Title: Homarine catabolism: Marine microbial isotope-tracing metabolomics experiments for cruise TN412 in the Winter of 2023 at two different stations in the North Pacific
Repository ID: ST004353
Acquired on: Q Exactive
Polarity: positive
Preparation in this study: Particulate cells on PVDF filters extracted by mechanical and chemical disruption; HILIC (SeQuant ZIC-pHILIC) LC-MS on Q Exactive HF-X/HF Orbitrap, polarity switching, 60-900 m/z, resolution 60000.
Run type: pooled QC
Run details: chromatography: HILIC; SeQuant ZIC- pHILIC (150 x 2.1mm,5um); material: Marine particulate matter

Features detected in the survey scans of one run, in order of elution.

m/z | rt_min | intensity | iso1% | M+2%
112.087 | 0.26 | 2.4e5 | - | -
169.980 | 0.26 | 1.9e5 | - | -
428.276 | 0.26 | 1.8e5 | - | -
144.928 | 0.26 | 1.3e5 | - | -
354.099 | 0.26 | 1.3e5 | - | -
89.072 | 0.26 | 7.8e4 | - | -
257.153 | 0.28 | 8.9e4 | - | -
400.916 | 0.28 | 8.4e4 | - | -
340.268 | 0.28 | 6.8e4 | - | -
108.081 | 0.29 | 1.0e5 | - | -
135.102 | 0.29 | 5.7e4 | - | -
102.067 | 0.29 | 5.3e4 | - | -
359.888 | 0.31 | 8.0e4 | - | -
132.102 | 0.32 | 2.0e5 | - | -
128.575 | 0.32 | 1.0e5 | - | -
226.936 | 0.32 | 7.5e4 | - | -
104.009 | 0.32 | 7.1e4 | - | -
759.322 | 0.32 | 5.5e4 | - | -
339.264 | 0.34 | 2.9e5 | - | -
130.065 | 0.34 | 5.0e4 | - | -
290.269 | 0.34 | 3.9e4 | - | -
88.113 | 0.36 | 1.0e5 | - | -
140.107 | 0.36 | 6.3e4 | - | -
466.888 | 0.36 | 6.1e4 | - | -
84.964 | 0.37 | 4.9e4 | - | -
188.027 | 0.37 | 4.2e4 | - | -
270.885 | 0.37 | 4.0e4 | - | -
204.913 | 0.39 | 6.8e4 | - | -
97.089 | 0.39 | 4.9e4 | - | -
294.874 | 0.40 | 6.2e4 | - | -
80.949 | 0.40 | 5.4e4 | - | -
60.056 | 0.40 | 5.1e4 | - | -
258.054 | 0.40 | 4.7e4 | - | -
66.035 | 0.40 | 4.4e4 | - | -
80.050 | 0.42 | 1.2e5 | - | -
402.016 | 0.42 | 6.3e4 | - | -
184.181 | 0.42 | 5.7e4 | - | -
105.043 | 0.43 | 1.2e5 | - | -
112.050 | 0.43 | 4.9e4 | - | -
102.975 | 0.43 | 4.1e4 | - | -
94.046 | 0.45 | 1.4e5 | - | -
129.031 | 0.46 | 1.0e5 | - | -
129.334 | 0.46 | 7.4e4 | - | -
128.877 | 0.46 | 6.1e4 | - | -
310.061 | 0.46 | 5.5e4 | - | -
128.876 | 0.46 | 5.5e4 | - | -
297.041 | 0.46 | 5.1e4 | - | -
864.785 | 0.48 | 7.8e4 | - | -
112.175 | 0.48 | 6.6e4 | - | -
166.098 | 0.48 | 4.6e4 | - | -
253.931 | 0.48 | 4.4e4 | - | -
853.794 | 0.49 | 6.8e4 | - | -
106.972 | 0.49 | 6.8e4 | - | -
215.077 | 0.49 | 6.2e4 | - | -
290.269 | 0.49 | 4.8e4 | - | -
123.742 | 0.49 | 4.6e4 | - | -
73.040 | 0.49 | 4.2e4 | - | -
128.846 | 0.49 | 4.1e4 | - | -
320.905 | 0.51 | 7.0e4 | - | -
252.025 | 0.51 | 6.0e4 | - | -
358.234 | 0.51 | 5.0e4 | - | -
89.071 | 0.52 | 4.1e4 | - | -
138.066 | 0.54 | 5.7e4 | - | -
89.080 | 0.54 | 3.6e4 | - | -
363.088 | 0.56 | 5.1e4 | - | -
85.077 | 0.57 | 3.2e5 | - | -
130.159 | 0.57 | 7.8e4 | - | -
112.175 | 0.57 | 7.4e4 | - | -
112.051 | 0.57 | 7.2e4 | - | -
102.034 | 0.57 | 4.9e4 | - | -
358.881 | 0.57 | 4.3e4 | - | -
407.151 | 0.60 | 5.0e4 | - | -
665.821 | 0.62 | 4.6e4 | - | -
174.113 | 0.62 | 3.3e4 | - | -
340.268 | 0.63 | 7.4e4 | - | -
381.905 | 0.63 | 4.8e4 | - | -
109.076 | 0.63 | 3.9e4 | - | -
250.892 | 0.63 | 3.8e4 | - | -
297.913 | 0.63 | 3.8e4 | - | -
285.200 | 0.65 | 4.4e4 | - | -
747.829 | 0.65 | 3.7e4 | - | -
103.087 | 0.66 | 3.2e5 | - | -
362.023 | 0.68 | 9.0e4 | - | -
136.087 | 0.68 | 4.5e4 | - | -
474.201 | 0.68 | 4.1e4 | - | -
215.077 | 0.68 | 4.1e4 | - | -
123.741 | 0.68 | 3.7e4 | - | -
67.055 | 0.69 | 8.2e4 | - | -
696.820 | 0.69 | 8.0e4 | - | -
188.027 | 0.69 | 4.5e4 | - | -
106.066 | 0.69 | 4.2e4 | - | -
228.196 | 0.69 | 3.8e4 | - | -
213.931 | 0.71 | 4.8e4 | - | -
112.051 | 0.71 | 4.2e4 | - | -
215.164 | 0.71 | 3.5e4 | - | -
436.342 | 0.72 | 6.5e4 | - | -
226.905 | 0.72 | 5.9e4 | - | -
198.185 | 0.72 | 3.3e4 | - | -
612.839 | 0.74 | 6.0e4 | - | -
655.832 | 0.74 | 4.8e4 | - | -
112.420 | 0.77 | 4.9e4 | - | -
358.234 | 0.77 | 4.0e4 | - | -
429.279 | 0.77 | 3.8e4 | - | -
212.033 | 0.78 | 1.3e5 | - | -
335.978 | 0.78 | 5.2e4 | - | -
147.959 | 0.83 | 4.3e4 | - | -
66.035 | 0.84 | 3.8e4 | - | -
80.949 | 0.86 | 4.9e4 | - | -
114.066 | 0.86 | 3.4e4 | - | -
101.108 | 0.89 | 3.6e4 | - | -
210.058 | 0.89 | 3.2e4 | - | -
112.050 | 0.91 | 4.6e4 | - | -
129.031 | 0.92 | 3.7e4 | - | -
195.123 | 0.92 | 3.3e4 | - | -
112.051 | 0.94 | 4.0e4 | - | -
96.089 | 0.95 | 3.4e5 | - | -
77.039 | 0.95 | 3.8e4 | - | -
170.950 | 0.95 | 3.8e4 | - | -
91.042 | 0.95 | 3.3e4 | - | -
758.822 | 0.97 | 5.1e4 | - | -
164.067 | 0.98 | 4.6e4 | - | -
760.793 | 0.98 | 4.2e4 | - | -
88.051 | 0.98 | 3.6e4 | - | -
405.200 | 1.00 | 3.5e4 | - | -
65.027 | 1.01 | 3.5e4 | - | -
68.050 | 1.03 | 3.6e4 | - | -
117.102 | 1.03 | 3.3e4 | - | -
152.082 | 1.04 | 3.6e4 | - | -
188.027 | 1.04 | 3.4e4 | - | -
104.071 | 1.06 | 2.7e5 | - | -
105.045 | 1.06 | 5.3e4 | - | -
429.279 | 1.06 | 3.9e4 | - | -
270.038 | 1.06 | 3.8e4 | - | -
91.030 | 1.07 | 1.1e5 | - | -
96.045 | 1.07 | 6.0e4 | - | -
112.421 | 1.07 | 5.0e4 | - | -
369.135 | 1.07 | 4.2e4 | - | -
258.054 | 1.07 | 3.4e4 | - | -
112.050 | 1.09 | 5.3e4 | - | -
318.028 | 1.09 | 3.4e4 | - | -
342.887 | 1.09 | 3.2e4 | - | -
123.056 | 1.10 | 3.1e4 | - | -
110.072 | 1.12 | 1.2e5 | - | -
137.082 | 1.12 | 7.9e4 | - | -
136.087 | 1.12 | 6.7e4 | - | -
297.041 | 1.12 | 4.7e4 | - | -
135.102 | 1.13 | 4.8e4 | - | -
91.042 | 1.13 | 3.4e4 | - | -
139.018 | 1.13 | 3.4e4 | - | -
210.058 | 1.15 | 3.5e4 | - | -
103.087 | 1.16 | 1.9e5 | - | -
294.952 | 1.16 | 1.8e5 | - | -
112.087 | 1.19 | 1.8e5 | - | -
104.009 | 1.19 | 3.8e4 | - | -
643.838 | 1.19 | 3.2e4 | - | -
473.198 | 1.21 | 1.8e5 | - | -
166.975 | 1.21 | 7.5e4 | - | -
126.066 | 1.21 | 4.3e4 | - | -
188.027 | 1.21 | 3.8e4 | - | -
239.149 | 1.21 | 3.8e4 | - | -
153.139 | 1.22 | 3.6e4 | - | -
91.051 | 1.22 | 3.6e4 | - | -
77.039 | 1.22 | 3.5e4 | - | -
300.200 | 1.24 | 5.3e4 | - | -
114.111 | 1.24 | 3.9e4 | - | -
384.359 | 1.24 | 3.5e4 | - | -
573.252 | 1.26 | 9.3e4 | - | -
89.108 | 1.26 | 6.3e4 | - | -
159.031 | 1.26 | 3.7e4 | - | -
119.069 | 1.27 | 1.3e5 | - | -
112.062 | 1.27 | 5.2e4 | - | -
420.146 | 1.27 | 4.5e4 | - | -
120.972 | 1.29 | 4.6e4 | - | -
500.380 | 1.29 | 4.2e4 | - | -
474.201 | 1.29 | 4.0e4 | - | -
727.822 | 1.29 | 3.7e4 | - | -
215.088 | 1.29 | 3.6e4 | - | -
460.270 | 1.30 | 2.2e5 | - | -
293.191 | 1.30 | 1.4e5 | 48 | -
485.359 | 1.30 | 9.4e4 | 33 | -
294.207 | 1.30 | 3.9e4 | - | -
122.007 | 1.30 | 3.7e4 | - | -
393.195 | 1.30 | 3.2e4 | - | -
596.328 | 1.32 | 3.9e4 | - | -
95.019 | 1.32 | 3.3e4 | - | -
265.196 | 1.32 | 3.2e4 | - | -
104.071 | 1.33 | 3.1e5 | - | -
415.212 | 1.33 | 1.1e5 | - | -
442.338 | 1.33 | 9.0e4 | - | -
141.114 | 1.33 | 3.3e4 | - | -
461.273 | 1.35 | 9.2e4 | - | -
112.421 | 1.35 | 4.7e4 | - | -
217.089 | 1.35 | 3.9e4 | - | -
326.241 | 1.36 | 7.1e4 | - | -
364.197 | 1.36 | 6.4e4 | - | -
367.269 | 1.36 | 5.7e4 | - | -
384.403 | 1.36 | 5.1e4 | - | -
436.343 | 1.36 | 4.2e4 | - | -
522.294 | 1.38 | 5.2e4 | - | -
392.192 | 1.39 | 1.5e5 | - | -
445.234 | 1.39 | 9.5e4 | - | -
416.228 | 1.39 | 5.9e4 | - | -
408.223 | 1.39 | 4.7e4 | - | -
340.285 | 1.39 | 3.8e4 | - | -
318.028 | 1.39 | 3.7e4 | - | -
519.242 | 1.39 | 3.6e4 | - | -
389.251 | 1.39 | 3.6e4 | - | -
327.244 | 1.39 | 3.4e4 | - | -
514.287 | 1.41 | 2.8e5 | - | -
384.296 | 1.41 | 1.5e5 | 26 | -
325.126 | 1.41 | 1.4e5 | - | -
362.269 | 1.41 | 6.3e4 | - | -
464.253 | 1.41 | 6.3e4 | - | -
409.162 | 1.41 | 5.5e4 | - | -
364.285 | 1.41 | 4.6e4 | - | -
177.055 | 1.41 | 4.4e4 | - | -
303.144 | 1.41 | 3.6e4 | - | -
315.301 | 1.41 | 3.2e4 | - | -
316.212 | 1.42 | 3.4e5 | - | -
325.238 | 1.42 | 2.1e5 | - | -
372.275 | 1.42 | 1.2e5 | - | -
326.254 | 1.42 | 8.0e4 | - | -
252.204 | 1.42 | 4.9e4 | - | -
316.285 | 1.42 | 4.8e4 | - | -
267.123 | 1.42 | 4.6e4 | - | -
91.042 | 1.42 | 4.1e4 | - | -
343.227 | 1.42 | 3.6e4 | - | -
348.202 | 1.44 | 1.1e5 | - | -
301.216 | 1.44 | 1.1e5 | - | -
277.217 | 1.44 | 5.9e4 | - | -
380.280 | 1.46 | 2.0e5 | 27 | -
378.264 | 1.46 | 1.8e5 | 31 | -
336.254 | 1.46 | 1.1e5 | - | -
406.211 | 1.46 | 7.0e4 | - | -
515.290 | 1.46 | 6.7e4 | - | -
297.206 | 1.46 | 6.1e4 | - | -
324.238 | 1.46 | 6.1e4 | - | -
279.196 | 1.46 | 5.5e4 | - | -
334.238 | 1.46 | 5.0e4 | - | -
314.269 | 1.47 | 3.0e5 | 22 | -
251.201 | 1.47 | 2.6e5 | - | -
269.211 | 1.47 | 2.1e5 | 23 | -
267.196 | 1.47 | 2.0e5 | - | -
273.185 | 1.47 | 2.0e5 | 20 | -
265.180 | 1.47 | 1.8e5 | - | -
291.195 | 1.47 | 1.4e5 | - | -
312.254 | 1.47 | 1.3e5 | - | -
289.180 | 1.47 | 1.0e5 | - | -
331.209 | 1.47 | 9.7e4 | - | -
586.307 | 1.47 | 8.3e4 | - | -
355.188 | 1.47 | 6.7e4 | - | -
376.248 | 1.47 | 6.2e4 | - | -
295.227 | 1.47 | 6.2e4 | - | -
354.285 | 1.47 | 5.6e4 | - | -
406.295 | 1.47 | 5.1e4 | - | -
303.232 | 1.47 | 4.9e4 | - | -
324.202 | 1.47 | 4.7e4 | - | -
358.295 | 1.47 | 4.6e4 | - | -
382.296 | 1.47 | 4.0e4 | - | -
275.201 | 1.49 | 1.9e5 | 21 | -
310.238 | 1.49 | 1.0e5 | - | -
316.200 | 1.49 | 6.0e4 | - | -
342.264 | 1.49 | 5.6e4 | - | -
341.211 | 1.49 | 4.6e4 | - | -
321.243 | 1.50 | 1.9e5 | 27 | -
338.269 | 1.50 | 5.7e4 | - | -
288.290 | 1.50 | 4.6e4 | - | -
358.208 | 1.50 | 3.9e4 | - | -
285.147 | 1.50 | 3.7e4 | - | -
250.189 | 1.50 | 3.7e4 | - | -
143.086 | 1.50 | 3.5e4 | - | -
326.129 | 1.50 | 3.5e4 | - | -
161.133 | 1.50 | 3.3e4 | - | -
84.056 | 1.52 | 3.5e5 | - | -
102.067 | 1.52 | 3.5e5 | - | -
125.083 | 1.52 | 3.4e5 | - | -
128.082 | 1.52 | 2.8e5 | - | -
89.072 | 1.52 | 2.8e5 | - | -
113.071 | 1.52 | 2.6e5 | - | -
75.056 | 1.52 | 2.5e5 | - | -
127.087 | 1.52 | 2.3e5 | - | -
117.066 | 1.52 | 2.0e5 | - | -
126.066 | 1.52 | 1.9e5 | - | -
99.092 | 1.52 | 1.8e5 | - | -
87.092 | 1.52 | 1.6e5 | - | -
138.066 | 1.52 | 1.4e5 | - | -
166.098 | 1.52 | 1.4e5 | - | -
165.114 | 1.52 | 1.3e5 | - | -
109.076 | 1.52 | 9.2e4 | - | -
69.045 | 1.52 | 9.1e4 | - | -
191.128 | 1.52 | 6.3e4 | - | -
117.102 | 1.52 | 5.8e4 | - | -
319.227 | 1.52 | 5.3e4 | - | -
68.050 | 1.52 | 4.2e4 | - | -
271.169 | 1.52 | 3.7e4 | - | -
394.259 | 1.53 | 1.6e5 | - | -
384.311 | 1.53 | 1.2e5 | - | -
344.243 | 1.53 | 1.0e5 | - | -
228.196 | 1.53 | 7.7e4 | - | -
258.054 | 1.53 | 5.7e4 | - | -
123.081 | 1.53 | 4.4e4 | - | -
350.232 | 1.53 | 4.3e4 | - | -
149.096 | 1.53 | 4.3e4 | - | -
311.241 | 1.53 | 3.7e4 | - | -
231.138 | 1.53 | 3.4e4 | - | -
263.164 | 1.55 | 3.4e5 | 21 | -
259.148 | 1.55 | 3.1e5 | 14 | -
315.196 | 1.55 | 3.0e5 | - | -
317.211 | 1.55 | 2.2e5 | - | -
249.185 | 1.55 | 2.1e5 | - | -
333.206 | 1.55 | 2.0e5 | - | -
299.201 | 1.55 | 2.0e5 | 28 | -
309.227 | 1.55 | 1.9e5 | - | -
370.296 | 1.55 | 1.7e5 | - | -
352.248 | 1.55 | 1.5e5 | 27 | -
357.204 | 1.55 | 1.4e5 | - | -
337.238 | 1.55 | 1.4e5 | - | -
245.154 | 1.55 | 1.1e5 | - | -
277.180 | 1.55 | 9.2e4 | - | -
318.215 | 1.55 | 8.8e4 | - | -
329.174 | 1.55 | 8.0e4 | - | -
131.086 | 1.55 | 7.4e4 | - | -
373.199 | 1.55 | 7.4e4 | - | -
354.264 | 1.55 | 7.0e4 | - | -
177.128 | 1.55 | 6.4e4 | - | -
335.222 | 1.55 | 6.1e4 | - | -
295.191 | 1.55 | 5.9e4 | - | -
318.301 | 1.55 | 5.6e4 | - | -
307.190 | 1.55 | 5.6e4 | - | -
192.138 | 1.55 | 4.4e4 | - | -
323.222 | 1.55 | 4.1e4 | - | -
302.269 | 1.55 | 4.0e4 | - | -
60.056 | 1.55 | 3.8e4 | - | -
80.949 | 1.55 | 3.4e4 | - | -
293.211 | 1.56 | 1.6e5 | 20 | -
158.154 | 1.56 | 1.4e5 | - | -
331.191 | 1.56 | 1.4e5 | - | -
307.227 | 1.56 | 1.0e5 | - | -
308.222 | 1.56 | 9.1e4 | - | -
217.107 | 1.56 | 8.8e4 | - | -
119.086 | 1.56 | 8.2e4 | - | -
287.163 | 1.56 | 6.3e4 | - | -
139.112 | 1.56 | 6.0e4 | - | -
249.149 | 1.56 | 6.0e4 | - | -
324.217 | 1.56 | 5.3e4 | - | -
191.164 | 1.56 | 4.8e4 | - | -
379.186 | 1.56 | 4.8e4 | - | -
273.168 | 1.56 | 4.7e4 | - | -
163.076 | 1.56 | 4.4e4 | - | -
145.101 | 1.56 | 3.7e4 | - | -
77.039 | 1.56 | 3.3e4 | - | -
330.264 | 1.58 | 9.1e4 | - | -
101.060 | 1.58 | 5.1e4 | - | -
133.101 | 1.58 | 4.5e4 | - | -
298.187 | 1.58 | 4.0e4 | - | -
111.081 | 1.58 | 3.3e4 | - | -
251.164 | 1.58 | 3.2e4 | - | -
322.186 | 1.59 | 7.4e4 | - | -
328.248 | 1.59 | 7.3e4 | - | -
334.210 | 1.59 | 4.5e4 | - | -
297.170 | 1.59 | 4.5e4 | - | -
294.191 | 1.61 | 2.8e5 | - | -
271.115 | 1.61 | 2.7e5 | 13 | -
350.218 | 1.61 | 1.8e5 | 28 | -
309.206 | 1.61 | 1.1e5 | - | -
251.186 | 1.61 | 1.1e5 | - | -
396.275 | 1.61 | 1.1e5 | - | -
105.070 | 1.61 | 1.0e5 | - | -
356.280 | 1.61 | 8.9e4 | - | -
468.244 | 1.61 | 8.8e4 | - | -
95.050 | 1.61 | 5.4e4 | - | -
123.117 | 1.61 | 5.0e4 | - | -
121.101 | 1.61 | 4.9e4 | - | -
342.153 | 1.61 | 4.9e4 | - | -
207.159 | 1.61 | 4.6e4 | - | -
210.059 | 1.61 | 3.6e4 | - | -
179.107 | 1.61 | 3.5e4 | - | -
382.223 | 1.61 | 3.4e4 | - | -
310.186 | 1.61 | 3.3e4 | - | -
287.149 | 1.63 | 1.3e5 | - | -
185.115 | 1.63 | 9.4e4 | - | -
255.074 | 1.63 | 8.0e4 | - | -
368.244 | 1.63 | 7.9e4 | - | -
347.185 | 1.63 | 7.0e4 | - | -
233.091 | 1.63 | 6.8e4 | - | -
346.223 | 1.63 | 6.6e4 | - | -
340.212 | 1.63 | 6.0e4 | - | -
358.259 | 1.63 | 5.9e4 | - | -
408.239 | 1.63 | 5.5e4 | - | -
371.299 | 1.63 | 5.4e4 | - | -
255.159 | 1.63 | 5.4e4 | - | -
364.213 | 1.63 | 4.1e4 | - | -
142.123 | 1.63 | 4.1e4 | - | -
151.112 | 1.63 | 3.9e4 | - | -
100.048 | 1.63 | 3.9e4 | - | -
211.097 | 1.63 | 3.7e4 | - | -
345.169 | 1.63 | 3.7e4 | - | -
197.154 | 1.63 | 3.7e4 | - | -
229.107 | 1.63 | 3.7e4 | - | -
175.112 | 1.63 | 3.6e4 | - | -
